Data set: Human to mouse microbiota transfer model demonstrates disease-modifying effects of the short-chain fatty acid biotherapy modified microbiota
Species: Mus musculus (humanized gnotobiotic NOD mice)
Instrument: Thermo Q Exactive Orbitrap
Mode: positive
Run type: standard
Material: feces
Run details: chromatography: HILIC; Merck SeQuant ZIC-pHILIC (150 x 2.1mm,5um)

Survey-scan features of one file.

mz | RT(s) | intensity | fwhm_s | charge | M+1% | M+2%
148.0396 | 541 | 1.1e5 | 39 | - | - | -
212.1165 | 542 | 2.2e5 | 9 | - | - | -
299.0092 | 542 | 1.8e5 | 14 | - | - | -
85.0282 | 542 | 1.8e5 | 6 | - | - | -
253.9239 | 542 | 1.6e5 | 37 | - | - | -
129.9574 | 542 | 1.4e5 | 11 | - | - | -
319.8958 | 542 | 1.3e5 | 46 | - | - | -
166.9753 | 542 | 1.2e5 | 41 | - | - | -
166.1079 | 543 | 6.8e5 | 18 | - | - | -
340.3028 | 543 | 2.6e5 | 43 | - | - | -
237.1963 | 543 | 9.7e4 | 29 | - | - | -
248.1862 | 544 | 7.1e5 | 12 | - | - | -
191.1079 | 544 | 3.0e5 | 15 | - | - | -
172.0973 | 544 | 3.0e5 | 20 | - | - | -
340.1911 | 544 | 2.2e5 | 11 | - | - | -
424.8651 | 544 | 1.5e5 | 15 | - | - | -
113.0710 | 544 | 1.3e5 | 21 | - | - | -
274.1823 | 544 | 1.3e5 | 15 | - | - | -
308.5685 | 544 | 1.3e5 | 10 | - | - | -
175.0777 | 545 | 2.5e5 | 14 | - | - | -
260.1977 | 545 | 1.8e5 | 26 | - | - | -
126.0664 | 545 | 1.5e5 | 14 | - | - | -
227.1386 | 545 | 1.3e5 | 5 | - | - | -
100.0395 | 545 | 1.3e5 | 38 | - | - | -
231.1343 | 545 | 1.2e5 | 37 | - | - | -
220.0971 | 546 | 6.5e5 | 13 | - | - | -
154.0865 | 546 | 1.9e5 | 30 | - | - | -
155.1069 | 546 | 1.1e5 | 11 | - | - | -
86.0602 | 546 | 1.0e5 | 12 | - | - | -
85.0283 | 547 | 6.6e5 | 6 | - | - | -
202.0868 | 547 | 3.7e5 | 13 | - | - | -
212.0611 | 547 | 1.9e5 | 8 | - | - | -
256.0595 | 547 | 1.8e5 | 9 | - | - | -
132.1021 | 547 | 1.7e5 | 23 | - | - | -
331.2544 | 548 | 6.8e5 | 34 | - | - | -
100.0986 | 548 | 4.4e5 | 5 | - | - | -
610.8661 | 548 | 1.3e5 | 17 | - | - | -
157.0670 | 548 | 1.3e5 | 15 | - | - | -
170.1180 | 549 | 3.1e5 | 41 | - | - | -
632.8481 | 549 | 2.1e5 | 17 | - | - | -
679.4517 | 549 | 1.8e5 | 10 | - | - | -
164.0920 | 549 | 1.7e5 | 7 | - | - | -
106.9717 | 549 | 1.7e5 | 10 | - | - | -
163.1332 | 549 | 1.6e5 | 45 | - | - | -
165.0764 | 549 | 1.6e5 | 10 | - | - | -
654.8319 | 549 | 1.4e5 | 11 | - | - | -
227.6775 | 550 | 5.5e5 | 91 | - | - | -
486.8664 | 550 | 2.8e5 | 19 | - | - | -
234.1339 | 550 | 2.5e5 | 60 | - | - | -
340.2266 | 550 | 2.2e5 | 13 | - | - | -
151.0967 | 550 | 2.0e5 | 17 | - | - | -
137.9841 | 550 | 1.8e5 | 16 | - | - | -
472.3758 | 550 | 1.1e5 | 7 | - | - | -
277.2299 | 551 | 6.1e5 | 94 | - | - | -
182.1028 | 551 | 2.0e5 | 18 | - | - | -
144.1020 | 552 | 7.4e5 | 6 | - | - | -
171.1496 | 552 | 3.7e5 | 144 | - | - | -
331.7561 | 552 | 3.1e5 | 34 | - | - | -
100.0760 | 552 | 2.3e5 | 15 | - | - | -
252.1444 | 552 | 2.1e5 | 38 | - | - | -
290.8849 | 552 | 1.8e5 | 19 | - | - | -
212.0335 | 552 | 1.7e5 | 137 | - | - | -
159.0656 | 553 | 8.2e5 | 12 | - | - | -
214.0344 | 553 | 7.3e5 | 22 | - | - | -
163.0757 | 553 | 4.8e5 | 87 | - | - | -
413.2891 | 553 | 3.8e5 | 42 | - | - | -
552.4492 | 553 | 2.8e5 | 58 | - | - | -
342.2663 | 553 | 2.2e5 | 10 | - | - | -
128.9497 | 553 | 1.6e5 | 10 | - | - | -
100.1052 | 554 | 9.6e5 | 17 | - | - | -
340.2167 | 554 | 3.4e5 | 132 | - | - | -
227.1878 | 554 | 2.3e5 | 10 | - | - | -
149.1176 | 554 | 1.8e5 | 24 | - | - | -
172.1164 | 555 | 3.8e5 | 141 | - | - | -
408.1500 | 555 | 3.1e5 | 12 | - | - | -
345.0869 | 555 | 2.9e5 | 17 | - | - | -
482.3227 | 555 | 1.9e5 | 28 | - | - | -
240.1207 | 555 | 1.8e5 | 10 | - | - | -
102.0911 | 556 | 6.2e5 | 13 | - | - | -
196.9470 | 556 | 2.9e5 | 13 | - | - | -
142.1115 | 556 | 1.4e5 | 12 | - | - | -
166.0483 | 557 | 4.9e5 | 15 | - | - | -
218.2291 | 557 | 3.9e5 | 10 | - | - | -
156.9546 | 557 | 3.5e5 | 8 | - | - | -
243.1704 | 557 | 3.0e5 | 14 | - | - | -
230.0079 | 557 | 2.9e5 | 21 | - | - | -
101.1183 | 557 | 2.8e5 | 8 | - | - | -
302.9112 | 557 | 2.4e5 | 8 | - | - | -
291.1571 | 557 | 2.1e5 | 20 | - | - | -
278.2122 | 557 | 1.8e5 | 6 | - | - | -
355.2233 | 558 | 4.4e5 | 43 | - | - | -
221.1468 | 558 | 3.8e5 | 13 | - | - | -
340.3022 | 558 | 2.8e5 | 9 | - | - | -
98.0601 | 558 | 2.8e5 | 16 | - | - | -
155.0818 | 558 | 2.7e5 | 37 | - | - | -
137.0653 | 558 | 2.7e5 | 19 | - | - | -
222.1491 | 558 | 2.5e5 | 50 | - | - | -
193.0956 | 558 | 2.4e5 | 12 | - | - | -
146.0702 | 558 | 1.9e5 | 11 | - | - | -
114.0552 | 558 | 1.4e5 | 15 | - | - | -
255.0655 | 559 | 9.1e5 | 5 | - | - | -
112.0871 | 559 | 7.7e5 | 116 | - | - | -
391.2842 | 559 | 4.5e5 | 147 | - | - | -
102.1188 | 559 | 3.1e5 | 67 | - | - | -
163.1233 | 559 | 3.0e5 | 30 | - | - | -
338.2443 | 559 | 2.0e5 | 12 | - | - | -
145.0635 | 559 | 1.8e5 | 13 | - | - | -
456.3524 | 559 | 1.7e5 | 7 | - | - | -
234.1857 | 559 | 1.6e5 | 18 | - | - | -
372.3107 | 559 | 1.6e5 | 35 | - | - | -
145.0973 | 559 | 1.4e5 | 11 | - | - | -
266.1248 | 559 | 1.4e5 | 25 | - | - | -
100.1370 | 560 | 2.7e5 | 20 | - | - | -
188.1289 | 560 | 2.2e5 | 20 | - | - | -
210.0117 | 560 | 1.8e5 | 9 | - | - | -
351.7520 | 561 | 3.9e5 | 24 | - | - | -
141.1388 | 561 | 2.6e5 | 55 | - | - | -
362.2078 | 561 | 2.1e5 | 10 | - | - | -
209.1653 | 561 | 1.8e5 | 51 | - | - | -
462.3501 | 562 | 3.6e5 | 36 | 2 | 57 | -
264.1064 | 562 | 3.4e5 | 23 | - | - | -
313.1760 | 562 | 1.6e5 | 79 | - | - | -
360.1821 | 562 | 1.3e5 | 7 | - | - | -
146.0814 | 562 | 1.2e5 | 45 | - | - | -
472.3378 | 563 | 8.9e5 | 38 | 1 | 31 | -
100.1383 | 563 | 4.0e5 | 33 | - | - | -
88.0758 | 563 | 2.9e5 | 41 | - | - | -
111.0554 | 563 | 2.4e5 | 5 | - | - | -
96.9575 | 563 | 2.4e5 | 21 | - | - | -
188.0303 | 563 | 2.1e5 | 4 | - | - | -
245.0926 | 563 | 2.0e5 | 8 | - | - | -
156.1022 | 563 | 1.6e5 | 33 | - | - | -
193.1342 | 563 | 1.2e5 | 23 | - | - | -
166.1078 | 563 | 1.1e5 | 5 | - | - | -
132.1022 | 563 | 1.1e5 | 7 | - | - | -
155.1181 | 564 | 1.7e5 | 13 | - | - | -
236.1807 | 564 | 1.2e5 | 17 | - | - | -
124.1122 | 564 | 1.2e5 | 4 | - | - | -
393.3119 | 565 | 3.1e5 | 67 | - | - | -
342.2660 | 565 | 2.0e5 | 7 | - | - | -
340.0424 | 565 | 1.5e5 | 18 | - | - | -
326.2808 | 566 | 6.0e5 | 57 | - | - | -
235.1182 | 566 | 1.6e5 | 27 | - | - | -
85.0639 | 566 | 1.2e5 | 81 | - | - | -
111.0440 | 566 | 1.1e5 | 15 | - | - | -
101.1092 | 567 | 5.2e5 | 36 | - | - | -
300.2900 | 567 | 2.1e5 | 36 | - | - | -
456.3526 | 567 | 1.2e5 | 13 | - | - | -
192.0657 | 567 | 1.2e5 | 12 | - | - | -
210.0764 | 568 | 4.4e5 | 14 | - | - | -
212.0626 | 568 | 2.0e5 | 25 | - | - | -
343.1546 | 568 | 1.4e5 | 27 | - | - | -
224.1858 | 568 | 1.4e5 | 32 | - | - | -
265.1549 | 569 | 1.2e5 | 10 | - | - | -
239.1498 | 569 | 9.5e4 | 7 | - | - | -
272.0589 | 570 | 8.8e5 | 16 | 1 | 14 | -
654.8292 | 570 | 2.0e5 | 51 | - | - | -
258.1704 | 570 | 1.9e5 | 13 | - | - | -
188.0550 | 570 | 1.8e5 | 12 | - | - | -
141.0661 | 570 | 1.4e5 | 77 | - | - | -
278.2123 | 570 | 1.2e5 | 16 | - | - | -
253.9237 | 570 | 1.2e5 | 33 | - | - | -
123.0405 | 570 | 1.2e5 | 4 | - | - | -
702.4957 | 570 | 1.1e5 | 19 | - | - | -
241.1549 | 571 | 2.5e5 | 44 | - | - | -
100.0760 | 571 | 2.0e5 | 29 | - | - | -
225.1964 | 571 | 1.6e5 | 76 | - | - | -
231.1343 | 571 | 1.4e5 | 22 | - | - | -
154.0865 | 571 | 1.3e5 | 73 | - | - | -
247.1738 | 571 | 1.3e5 | 24 | - | - | -
172.1700 | 571 | 1.2e5 | 24 | - | - | -
110.0601 | 571 | 1.0e5 | 13 | - | - | -
340.3275 | 572 | 1.6e5 | 6 | - | - | -
358.8932 | 572 | 1.0e5 | 12 | - | - | -
145.9858 | 572 | 1.0e5 | 9 | - | - | -
132.9648 | 572 | 9.4e4 | 25 | - | - | -
250.8923 | 573 | 3.0e5 | 138 | - | - | -
462.8508 | 573 | 1.9e5 | 28 | - | - | -
226.9049 | 573 | 1.6e5 | 21 | - | - | -
508.8469 | 573 | 1.2e5 | 10 | - | - | -
236.0736 | 573 | 1.2e5 | 21 | - | - | -
334.8712 | 573 | 1.1e5 | 19 | - | - | -
148.0395 | 573 | 1.1e5 | 13 | - | - | -
221.1171 | 573 | 9.3e4 | 6 | - | - | -
100.1208 | 573 | 8.3e5 | 42 | - | - | -
236.0921 | 573 | 4.0e5 | 12 | - | - | -
114.0663 | 573 | 2.1e5 | 17 | - | - | -
526.3747 | 573 | 1.6e5 | 12 | - | - | -
442.9020 | 573 | 1.1e5 | 34 | - | - | -
162.1128 | 573 | 1.1e5 | 9 | - | - | -
211.1811 | 573 | 9.9e4 | 11 | - | - | -
228.1232 | 574 | 1.8e5 | 58 | - | - | -
165.0549 | 574 | 1.8e5 | 13 | - | - | -
170.1405 | 574 | 1.2e5 | 12 | - | - | -
89.0711 | 575 | 3.0e5 | 91 | - | - | -
229.1551 | 575 | 1.5e5 | 27 | - | - | -
180.1027 | 575 | 1.2e5 | 30 | - | - | -
340.1926 | 576 | 1.9e5 | 17 | - | - | -
300.7063 | 576 | 1.7e5 | 34 | - | - | -
212.1761 | 576 | 1.2e5 | 14 | - | - | -
